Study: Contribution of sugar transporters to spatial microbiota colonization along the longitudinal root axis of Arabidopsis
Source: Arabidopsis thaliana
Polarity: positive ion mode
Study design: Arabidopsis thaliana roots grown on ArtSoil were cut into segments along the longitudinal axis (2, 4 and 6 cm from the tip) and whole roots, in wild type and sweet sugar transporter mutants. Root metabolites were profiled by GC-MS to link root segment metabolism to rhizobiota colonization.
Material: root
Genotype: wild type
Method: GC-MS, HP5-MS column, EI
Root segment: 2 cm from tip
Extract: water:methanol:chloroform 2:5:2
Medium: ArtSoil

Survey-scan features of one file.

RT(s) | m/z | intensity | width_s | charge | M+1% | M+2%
952 | 132.057 | 2.8e3 | 2 | - | - | -
952 | 115.055 | 2.2e3 | 2 | - | - | -
952 | 143.061 | 1.9e3 | 2 | - | - | -
953 | 131.047 | 1.0e4 | 1 | - | - | -
954 | 290.138 | 1.8e3 | 2 | - | - | -
954 | 207.051 | 2.9e3 | 4 | - | - | -
954 | 262.099 | 1.9e3 | 2 | - | - | -
955 | 437.224 | 3.8e3 | 11 | - | - | -
955 | 308.162 | 3.2e3 | 2 | - | - | -
955 | 243.125 | 2.2e3 | 3 | - | - | -
956 | 271.129 | 2.2e3 | 2 | 1 | 31 | -
956 | 361.186 | 6.4e3 | 2 | 1 | 40 | -
956 | 338.154 | 5.2e3 | 1 | 1 | 34 | -
956 | 293.083 | 2.8e3 | 2 | - | - | -
956 | 323.134 | 5.1e3 | 1 | - | - | -
956 | 249.098 | 3.4e3 | 1 | - | - | -
956 | 324.139 | 1.9e3 | 3 | - | - | -
957 | 262.101 | 3.1e3 | 4 | - | - | -
957 | 207.064 | 2.5e3 | 2 | - | - | -
957 | 363.156 | 2.3e3 | 2 | - | - | -
957 | 273.096 | 1.9e3 | 3 | - | - | -
958 | 307.170 | 2.9e3 | 6 | - | - | -
958 | 322.144 | 4.7e3 | 4 | - | - | -
958 | 306.162 | 2.2e3 | 7 | - | - | -
958 | 320.174 | 2.8e3 | 5 | - | - | -
959 | 205.116 | 8.6e3 | 5 | - | - | -
959 | 117.043 | 5.9e3 | 6 | - | - | -
959 | 129.044 | 6.0e3 | 5 | - | - | -
959 | 305.158 | 3.5e3 | 5 | - | - | -
959 | 206.115 | 2.4e3 | 4 | - | - | -
959 | 243.136 | 8.7e3 | 1 | 1 | 23 | -
959 | 319.174 | 7.6e3 | 5 | - | - | -
959 | 103.062 | 7.4e3 | 6 | 1 | 13 | -
959 | 331.175 | 5.0e3 | 3 | - | - | -
959 | 157.076 | 3.4e3 | 5 | 1 | 19 | 32
959 | 221.096 | 3.2e3 | 3 | 1 | 27 | -
959 | 332.178 | 2.6e3 | 2 | - | - | -
959 | 249.093 | 2.5e3 | 3 | - | - | -
959 | 170.078 | 1.9e3 | 2 | - | - | -
959 | 203.100 | 1.8e3 | 1 | - | - | -
959 | 169.077 | 1.2e4 | 2 | 1 | 16 | -
959 | 271.131 | 9.4e3 | 2 | 1 | 24 | -
959 | 129.077 | 7.4e3 | 2 | - | - | -
959 | 191.102 | 6.7e3 | 2 | - | - | -
959 | 189.087 | 5.9e3 | 3 | - | - | -
959 | 133.039 | 4.4e3 | 3 | - | - | -
959 | 143.062 | 2.6e3 | 2 | - | - | -
959 | 231.105 | 2.1e3 | 1 | - | - | -
959 | 229.118 | 2.3e3 | 5 | - | - | -
959 | 245.125 | 1.9e3 | 3 | - | - | -
962 | 129.044 | 1.8e3 | 4 | - | - | -
967 | 81.039 | 2.0e3 | 2 | - | - | -
967 | 393.196 | 1.0e4 | 2 | 1 | 40 | 24
967 | 205.110 | 7.8e3 | 2 | - | - | -
967 | 321.166 | 6.5e3 | 2 | - | - | -
967 | 189.086 | 6.4e3 | 2 | - | - | -
967 | 206.107 | 3.3e3 | 2 | - | - | -
967 | 306.310 | 3.1e3 | 2 | - | - | -
967 | 612.331 | 3.1e3 | 2 | 1 | 50 | 45
967 | 151.051 | 2.3e3 | 2 | - | - | -
967 | 203.097 | 2.2e3 | 2 | - | - | -
967 | 135.052 | 2.0e3 | 1 | - | - | -
967 | 304.151 | 1.9e3 | 2 | - | - | -
967 | 322.164 | 1.8e3 | 1 | - | - | -
967 | 103.062 | 1.4e4 | 2 | - | - | -
967 | 291.141 | 1.3e4 | 2 | 1 | 30 | -
967 | 507.253 | 1.3e4 | 2 | 1 | 50 | 32
967 | 129.043 | 7.6e3 | 2 | - | - | -
967 | 293.154 | 5.7e3 | 2 | 1 | 28 | 18
967 | 343.174 | 5.5e3 | 2 | 1 | 34 | -
967 | 419.212 | 5.4e3 | 2 | 1 | 43 | 20
967 | 143.060 | 5.3e3 | 2 | - | - | -
967 | 243.135 | 5.0e3 | 2 | - | - | -
967 | 134.055 | 4.0e3 | 1 | - | - | -
967 | 150.061 | 3.6e3 | 3 | - | - | -
967 | 177.084 | 3.0e3 | 2 | - | - | -
967 | 190.091 | 2.7e3 | 2 | - | - | -
967 | 441.184 | 2.7e3 | 2 | 1 | 34 | 23
967 | 215.101 | 2.6e3 | 2 | - | - | -
967 | 317.159 | 2.5e3 | 2 | - | - | -
967 | 230.126 | 2.5e3 | 2 | - | - | -
967 | 203.100 | 2.2e3 | 2 | - | - | -
967 | 271.132 | 2.2e3 | 2 | - | - | -
967 | 456.211 | 2.0e3 | 1 | 1 | 45 | -
967 | 345.163 | 1.8e3 | 2 | - | - | -
967 | 157.075 | 3.7e3 | 2 | - | - | -
967 | 130.077 | 2.9e3 | 3 | - | - | -
967 | 417.196 | 2.2e3 | 2 | - | - | -
967 | 456.206 | 1.8e3 | 3 | - | - | -
968 | 341.034 | 2.8e3 | 3 | - | - | -
968 | 281.065 | 8.2e3 | 2 | 1 | 30 | 18
968 | 232.126 | 6.2e3 | 2 | 1 | 24 | -
968 | 358.148 | 4.2e3 | 2 | - | - | -
968 | 429.109 | 2.8e3 | 2 | 1 | 45 | -
968 | 341.038 | 2.6e3 | 2 | - | - | -
968 | 503.132 | 2.0e3 | 2 | 1 | 53 | 35
969 | 415.057 | 2.0e3 | 2 | 1 | 40 | 32
970 | 131.091 | 3.6e3 | 1 | 1 | 17 | -
974 | 327.287 | 3.1e3 | 2 | - | - | -
974 | 129.047 | 2.2e3 | 2 | - | - | -
974 | 117.043 | 6.4e3 | 2 | 1 | 15 | -
975 | 133.047 | 2.0e3 | 3 | - | - | -
977 | 133.041 | 2.5e3 | 3 | - | - | -
977 | 204.109 | 2.1e3 | 4 | - | - | -
977 | 331.172 | 1.8e3 | 2 | - | - | -
977 | 217.117 | 1.2e4 | 3 | 1 | 23 | 10
977 | 169.076 | 7.5e3 | 1 | - | - | -
977 | 271.130 | 5.6e3 | 2 | 1 | 23 | -
977 | 243.133 | 5.3e3 | 2 | - | - | -
977 | 129.042 | 3.4e3 | 2 | - | - | -
977 | 221.095 | 1.8e3 | 7 | - | - | -
978 | 129.077 | 5.0e3 | 3 | - | - | -
978 | 103.061 | 3.6e3 | 3 | 1 | 16 | -
978 | 191.101 | 2.9e3 | 3 | - | - | -
978 | 189.084 | 2.1e3 | 3 | - | - | -
978 | 305.156 | 1.9e3 | 2 | - | - | -
978 | 150.060 | 1.9e3 | 3 | - | - | -
978 | 320.173 | 4.2e3 | 3 | - | - | -
978 | 229.118 | 2.1e3 | 3 | - | - | -
979 | 205.116 | 5.3e3 | 3 | 1 | 19 | -
979 | 157.076 | 4.2e3 | 3 | 1 | 21 | -
979 | 117.041 | 2.7e3 | 1 | - | - | -
979 | 89.045 | 2.3e3 | 3 | - | - | -
979 | 97.105 | 1.9e3 | 2 | - | - | -
979 | 327.323 | 1.1e4 | 2 | 1 | 28 | 8
979 | 83.088 | 2.0e3 | 2 | - | - | -
980 | 357.130 | 2.0e3 | 2 | - | - | -
981 | 290.144 | 2.5e3 | 2 | - | - | -
982 | 316.158 | 1.1e4 | 2 | 1 | 31 | -
982 | 217.104 | 9.4e3 | 2 | 1 | 21 | 8
982 | 301.133 | 4.3e3 | 1 | 1 | 31 | 10
982 | 202.078 | 4.1e3 | 2 | - | - | -
982 | 133.047 | 1.9e3 | 2 | - | - | -
982 | 216.095 | 1.8e3 | 2 | - | - | -
988 | 204.109 | 2.0e3 | 3 | - | - | -
988 | 133.047 | 1.9e3 | 1 | - | - | -
991 | 117.042 | 2.4e3 | 4 | - | - | -
991 | 319.173 | 1.3e4 | 2 | 1 | 30 | 17
991 | 217.116 | 4.6e3 | 5 | 1 | 23 | 13
991 | 157.075 | 3.4e3 | 4 | - | - | -
991 | 103.061 | 2.2e3 | 5 | - | - | -
991 | 205.116 | 4.2e3 | 4 | - | - | -
991 | 157.077 | 3.1e3 | 2 | - | - | -
991 | 129.078 | 2.4e3 | 2 | - | - | -
994 | 133.046 | 2.1e3 | 4 | - | - | -
994 | 207.043 | 1.2e4 | 2 | 1 | 24 | 15
994 | 295.117 | 1.4e4 | 2 | 1 | 33 | -
994 | 281.065 | 1.2e4 | 2 | 1 | 25 | 20
994 | 369.139 | 1.0e4 | 1 | 1 | 39 | 23
994 | 355.086 | 4.1e3 | 2 | 1 | 29 | 24
994 | 341.035 | 3.1e3 | 2 | - | - | -
994 | 157.129 | 2.0e3 | 2 | - | - | -
998 | 150.062 | 1.9e3 | 22 | - | - | -
1004 | 315.252 | 1.9e3 | 1 | 1 | 30 | -
1004 | 150.114 | 9.3e3 | 1 | - | - | -
1004 | 78.034 | 6.8e3 | 1 | - | - | -
1004 | 145.036 | 4.1e3 | 2 | - | - | -
1004 | 66.048 | 3.7e3 | 1 | - | - | -
1004 | 409.152 | 3.5e3 | 1 | - | - | -
1004 | 121.070 | 3.0e3 | 2 | - | - | -
1004 | 137.136 | 3.0e3 | 2 | - | - | -
1004 | 72.043 | 2.7e3 | 5 | - | - | -
1004 | 352.297 | 2.7e3 | 2 | 1 | 28 | -
1004 | 124.127 | 2.6e3 | 2 | - | - | -
1004 | 173.131 | 2.5e3 | 1 | - | - | -
1004 | 109.069 | 2.4e3 | 2 | - | - | -
1004 | 151.116 | 2.1e3 | 2 | - | - | -
1004 | 125.101 | 2.0e3 | 1 | - | - | -
1004 | 157.126 | 1.9e3 | 2 | - | - | -
1004 | 229.174 | 1.8e3 | 2 | - | - | -
1004 | 82.081 | 1.4e4 | 2 | - | - | -
1004 | 93.074 | 1.3e4 | 2 | - | - | -
1004 | 80.065 | 1.3e4 | 2 | - | - | -
1004 | 94.082 | 1.3e4 | 1 | - | - | -
1004 | 121.107 | 1.1e4 | 2 | - | - | -
1004 | 135.122 | 1.1e4 | 1 | - | - | -
1004 | 96.097 | 1.0e4 | 2 | - | - | -
1004 | 109.106 | 1.0e4 | 2 | - | - | -
1004 | 68.065 | 9.8e3 | 2 | - | - | -
1004 | 178.180 | 9.7e3 | 1 | 1 | 21 | 6
1004 | 69.073 | 9.6e3 | 2 | - | - | -
1004 | 77.032 | 8.9e3 | 3 | - | - | -
1004 | 107.090 | 8.8e3 | 2 | - | - | -
1004 | 108.097 | 6.2e3 | 2 | - | - | -
1004 | 83.088 | 6.1e3 | 2 | - | - | -
1004 | 131.088 | 5.8e3 | 1 | - | - | -
1004 | 110.113 | 5.2e3 | 2 | - | - | -
1004 | 97.104 | 4.9e3 | 2 | - | - | -
1004 | 122.113 | 4.9e3 | 2 | - | - | -
1004 | 61.014 | 4.7e3 | 6 | - | - | -
1004 | 123.121 | 4.7e3 | 1 | - | - | -
1004 | 136.128 | 4.4e3 | 1 | - | - | -
1004 | 136.095 | 4.1e3 | 1 | - | - | -
1004 | 97.069 | 4.1e3 | 4 | - | - | -
1004 | 220.228 | 4.0e3 | 2 | - | - | -
1004 | 65.042 | 3.4e3 | 2 | - | - | -
1004 | 108.062 | 3.1e3 | 2 | - | - | -
1004 | 145.105 | 3.0e3 | 2 | - | - | -
1004 | 116.036 | 2.9e3 | 2 | - | - | -
1004 | 143.061 | 2.8e3 | 2 | - | - | -
1004 | 83.054 | 2.8e3 | 4 | - | - | -
1004 | 355.286 | 2.7e3 | 2 | 1 | 24 | -
1004 | 163.151 | 2.6e3 | 1 | - | - | -
1004 | 110.079 | 2.5e3 | 1 | - | - | -
1004 | 159.119 | 2.3e3 | 2 | - | - | -
1004 | 171.093 | 2.1e3 | 3 | - | - | -
1004 | 139.119 | 2.1e3 | 1 | - | - | -
1004 | 111.119 | 2.0e3 | 2 | - | - | -
1004 | 133.048 | 1.9e3 | 2 | - | - | -
1004 | 183.096 | 1.9e3 | 4 | - | - | -
1004 | 234.244 | 1.8e3 | 1 | - | - | -
1004 | 135.086 | 5.7e3 | 1 | - | - | -
1004 | 145.072 | 4.0e3 | 1 | - | - | -
1004 | 111.085 | 2.5e3 | 2 | - | - | -
1004 | 123.086 | 2.4e3 | 3 | - | - | -
1004 | 137.102 | 2.1e3 | 4 | - | - | -
1004 | 157.078 | 1.9e3 | 2 | - | - | -
1004 | 85.056 | 1.9e3 | 2 | - | - | -
1004 | 138.143 | 1.8e3 | 3 | - | - | -
1006 | 145.077 | 5.0e3 | 4 | - | - | -
1006 | 96.062 | 4.9e3 | 3 | - | - | -
1006 | 84.061 | 4.4e3 | 3 | - | - | -
1006 | 199.126 | 4.2e3 | 3 | 1 | 20 | -
1006 | 130.052 | 3.3e3 | 1 | - | - | -
1006 | 264.258 | 3.0e3 | 2 | - | - | -
1006 | 98.077 | 5.2e3 | 2 | - | - | -
1006 | 185.109 | 3.6e3 | 3 | - | - | -
1006 | 357.299 | 2.6e3 | 2 | 1 | 35 | -
1006 | 354.312 | 2.4e3 | 2 | - | - | -
1007 | 338.278 | 2.8e3 | 2 | - | - | -
1007 | 314.303 | 5.1e3 | 2 | 1 | 23 | -
1007 | 262.241 | 3.9e3 | 2 | - | - | -
1007 | 150.143 | 2.6e3 | 2 | - | - | -
1007 | 338.273 | 2.3e3 | 2 | - | - | -
1007 | 161.137 | 1.8e3 | 2 | - | - | -
1007 | 80.065 | 1.4e4 | 2 | - | - | -
1007 | 77.036 | 1.1e4 | 1 | - | - | -
1007 | 121.107 | 1.0e4 | 2 | - | - | -
1007 | 94.082 | 9.5e3 | 2 | - | - | -
1007 | 108.098 | 7.5e3 | 2 | - | - | -
1007 | 122.114 | 5.1e3 | 2 | - | - | -
1007 | 173.139 | 3.6e3 | 2 | - | - | -
1007 | 145.104 | 3.3e3 | 2 | - | - | -
1007 | 66.047 | 3.2e3 | 3 | - | - | -
1007 | 136.125 | 3.1e3 | 2 | - | - | -
1007 | 92.065 | 2.7e3 | 2 | - | - | -
1007 | 120.099 | 2.2e3 | 2 | - | - | -
1007 | 106.081 | 2.0e3 | 2 | - | - | -
1007 | 199.131 | 1.8e3 | 1 | - | - | -
1008 | 107.091 | 1.2e4 | 2 | - | - | -
1008 | 135.122 | 8.4e3 | 2 | - | - | -
1008 | 149.138 | 7.3e3 | 2 | - | - | -
1008 | 335.257 | 7.3e3 | 2 | 1 | 25 | -
1008 | 105.075 | 7.2e3 | 2 | - | - | -
1008 | 131.087 | 5.9e3 | 1 | - | - | -
1008 | 119.091 | 5.8e3 | 2 | - | - | -
1008 | 133.107 | 4.3e3 | 2 | - | - | -
1008 | 65.042 | 2.8e3 | 2 | - | - | -
1008 | 134.113 | 2.2e3 | 5 | - | - | -
1008 | 350.283 | 1.8e3 | 2 | - | - | -
1008 | 133.049 | 1.8e3 | 1 | - | - | -
1009 | 199.124 | 2.7e3 | 1 | - | - | -
1009 | 264.257 | 2.0e3 | 2 | - | - | -
1009 | 185.108 | 1.8e3 | 1 | - | - | -
1009 | 340.294 | 2.7e3 | 2 | - | - | -
1009 | 357.300 | 1.8e3 | 2 | - | - | -
1010 | 337.273 | 4.5e3 | 2 | - | - | -
1010 | 217.115 | 2.9e3 | 4 | - | - | -
1010 | 333.156 | 9.4e3 | 2 | 1 | 33 | 17
1010 | 217.112 | 3.4e3 | 2 | - | - | -
1012 | 372.213 | 2.3e3 | 2 | - | - | -
1012 | 357.188 | 1.4e4 | 2 | 1 | 33 | 14
1012 | 80.056 | 2.1e3 | 3 | - | - | -
1014 | 80.052 | 2.1e3 | 2 | - | - | -
1016 | 128.059 | 2.0e3 | 2 | - | - | -
1016 | 61.014 | 1.2e4 | 2 | 1 | 8 | 5
1016 | 215.158 | 6.3e3 | 2 | - | - | -
1016 | 255.190 | 4.7e3 | 2 | 1 | 22 | -
1016 | 71.089 | 4.4e3 | 1 | - | - | -
1016 | 312.286 | 4.2e3 | 2 | - | - | -
1016 | 199.124 | 4.1e3 | 2 | - | - | -
1016 | 229.172 | 3.7e3 | 2 | - | - | -
1016 | 121.106 | 3.7e3 | 2 | - | - | -
1016 | 340.295 | 3.5e3 | 2 | - | - | -
1016 | 173.108 | 3.2e3 | 2 | - | - | -
1016 | 223.217 | 3.2e3 | 2 | - | - | -
1016 | 105.040 | 2.9e3 | 2 | - | - | -
1016 | 154.143 | 2.6e3 | 1 | - | - | -
1016 | 96.092 | 2.5e3 | 2 | - | - | -
1016 | 82.078 | 2.5e3 | 2 | - | - | -
1016 | 144.078 | 2.1e3 | 1 | - | - | -
1016 | 84.091 | 2.1e3 | 2 | - | - | -
1016 | 133.072 | 1.4e4 | 1 | - | - | -
1016 | 67.057 | 1.4e4 | 2 | - | - | -
1016 | 95.090 | 1.4e4 | 1 | - | - | -
1016 | 98.077 | 1.2e4 | 2 | - | - | -
1016 | 83.089 | 1.2e4 | 2 | - | - | -
1016 | 297.239 | 1.1e4 | 1 | 1 | 26 | -
1016 | 171.092 | 1.1e4 | 1 | 1 | 16 | -
1016 | 111.086 | 8.8e3 | 1 | - | - | -
1016 | 187.123 | 8.5e3 | 1 | - | - | -
1016 | 72.043 | 8.5e3 | 2 | - | - | -
1016 | 97.104 | 8.3e3 | 1 | - | - | -
1016 | 297.307 | 8.1e3 | 2 | 1 | 26 | -
1016 | 159.091 | 7.9e3 | 1 | 1 | 21 | -
1016 | 243.189 | 7.9e3 | 1 | - | - | -
1016 | 271.221 | 7.3e3 | 2 | - | - | -
1016 | 299.255 | 6.9e3 | 2 | 1 | 30 | 11
1016 | 241.174 | 6.8e3 | 2 | 1 | 24 | -
1016 | 215.156 | 6.5e3 | 2 | 1 | 26 | -
1016 | 97.070 | 6.4e3 | 2 | - | - | -
1016 | 109.106 | 5.9e3 | 1 | - | - | -
1016 | 93.074 | 5.7e3 | 2 | - | - | -
1016 | 69.034 | 5.7e3 | 2 | - | - | -
1016 | 85.052 | 5.3e3 | 1 | - | - | -
1016 | 84.061 | 4.8e3 | 2 | - | - | -
1016 | 112.094 | 4.7e3 | 1 | - | - | -
1016 | 227.157 | 4.7e3 | 2 | 1 | 25 | -
1016 | 99.070 | 4.6e3 | 1 | - | - | -
1016 | 327.290 | 4.4e3 | 1 | 1 | 31 | -
1016 | 285.240 | 3.9e3 | 1 | 1 | 28 | -
1016 | 111.118 | 3.9e3 | 2 | - | - | -
1016 | 89.046 | 3.8e3 | 2 | 1 | 13 | -
1016 | 83.053 | 3.5e3 | 2 | - | - | -
1016 | 107.090 | 3.3e3 | 2 | - | - | -
1016 | 244.195 | 3.2e3 | 1 | - | - | -
1016 | 157.077 | 3.1e3 | 1 | - | - | -
1016 | 135.123 | 3.0e3 | 2 | 1 | 16 | -
1016 | 70.079 | 2.9e3 | 2 | - | - | -
1016 | 283.222 | 2.9e3 | 2 | - | - | -
1016 | 188.130 | 2.9e3 | 2 | - | - | -
1016 | 213.141 | 2.8e3 | 2 | - | - | -
1016 | 272.225 | 2.6e3 | 1 | - | - | -
1016 | 269.207 | 2.2e3 | 1 | - | - | -
1016 | 68.064 | 2.2e3 | 2 | - | - | -
1016 | 355.319 | 2.2e3 | 1 | - | - | -
1016 | 125.102 | 2.1e3 | 1 | - | - | -
1016 | 85.103 | 2.1e3 | 2 | - | - | -
1016 | 123.122 | 1.9e3 | 2 | - | - | -
1016 | 86.057 | 1.9e3 | 2 | - | - | -
1016 | 311.255 | 3.2e3 | 2 | - | - | -
1016 | 149.135 | 2.7e3 | 1 | - | - | -
1016 | 80.055 | 1.9e3 | 1 | - | - | -
1018 | 257.109 | 2.0e3 | 1 | - | - | -
1018 | 150.062 | 1.9e3 | 12 | - | - | -
1018 | 271.131 | 4.9e3 | 3 | - | - | -
1018 | 169.077 | 2.2e3 | 2 | - | - | -
1018 | 149.063 | 1.4e4 | 132 | - | - | -
1018 | 422.136 | 1.3e4 | 2 | 1 | 39 | 21
1018 | 398.135 | 8.2e3 | 2 | 1 | 37 | 17
1018 | 255.098 | 7.5e3 | 2 | 1 | 29 | -
1018 | 369.130 | 6.9e3 | 2 | - | - | -
1018 | 270.123 | 5.0e3 | 2 | - | - | -
1018 | 318.163 | 4.9e3 | 2 | 1 | 36 | 13
1018 | 373.108 | 4.8e3 | 2 | 1 | 28 | -
1018 | 317.135 | 4.6e3 | 2 | - | - | -
1018 | 81.037 | 3.6e3 | 2 | - | - | -
1018 | 285.036 | 3.2e3 | 2 | 1 | 21 | -
1018 | 433.228 | 3.1e3 | 2 | 1 | 47 | 22
1018 | 156.069 | 2.8e3 | 2 | - | - | -
1018 | 244.131 | 2.5e3 | 2 | - | - | -
1018 | 432.221 | 2.4e3 | 2 | - | - | -
1018 | 109.034 | 1.9e3 | 2 | - | - | -
1018 | 81.070 | 1.8e3 | 2 | - | - | -
1018 | 407.112 | 1.1e4 | 2 | 1 | 29 | 19
1018 | 191.101 | 8.2e3 | 2 | 1 | 21 | -
1018 | 344.167 | 7.1e3 | 2 | - | - | -
1018 | 133.022 | 6.5e3 | 1 | - | - | -
1018 | 239.068 | 5.8e3 | 2 | 1 | 22 | -
1018 | 271.129 | 5.8e3 | 2 | - | - | -
1018 | 497.168 | 5.4e3 | 2 | 1 | 35 | 23
1018 | 242.127 | 5.3e3 | 1 | - | - | -
1018 | 217.115 | 5.2e3 | 2 | - | - | -
1018 | 133.053 | 5.1e3 | 2 | - | - | -
1018 | 394.140 | 4.7e3 | 2 | 1 | 42 | 25
1018 | 345.160 | 4.6e3 | 2 | - | - | -
1018 | 305.156 | 4.3e3 | 2 | - | - | -
1018 | 387.161 | 4.2e3 | 2 | - | - | -
1018 | 370.135 | 4.0e3 | 2 | - | - | -
1018 | 308.081 | 3.9e3 | 2 | - | - | -
1018 | 204.109 | 3.8e3 | 2 | - | - | -
1018 | 389.144 | 3.2e3 | 2 | 1 | 29 | -
1018 | 225.058 | 2.9e3 | 2 | - | - | -
1018 | 229.042 | 2.5e3 | 2 | - | - | -
1018 | 151.050 | 2.2e3 | 2 | - | - | -
1018 | 230.121 | 2.1e3 | 2 | - | - | -
1018 | 181.076 | 2.1e3 | 2 | - | - | -
1018 | 228.100 | 2.0e3 | 2 | - | - | -
1018 | 155.063 | 2.0e3 | 2 | - | - | -
1018 | 469.170 | 1.9e3 | 2 | - | - | -
1018 | 367.115 | 1.8e3 | 2 | - | - | -
1020 | 179.099 | 2.1e3 | 1 | - | - | -
1020 | 126.022 | 2.3e3 | 6 | - | - | -
1022 | 217.112 | 1.9e3 | 2 | - | - | -
1024 | 333.154 | 8.5e3 | 2 | 1 | 36 | 17
1024 | 103.061 | 3.4e3 | 3 | 1 | 14 | -
1024 | 217.104 | 2.1e3 | 3 | - | - | -
1024 | 394.203 | 2.1e3 | 2 | 1 | 37 | 25
1024 | 172.105 | 1.9e3 | 2 | - | - | -
1029 | 80.051 | 2.1e3 | 26 | - | - | -
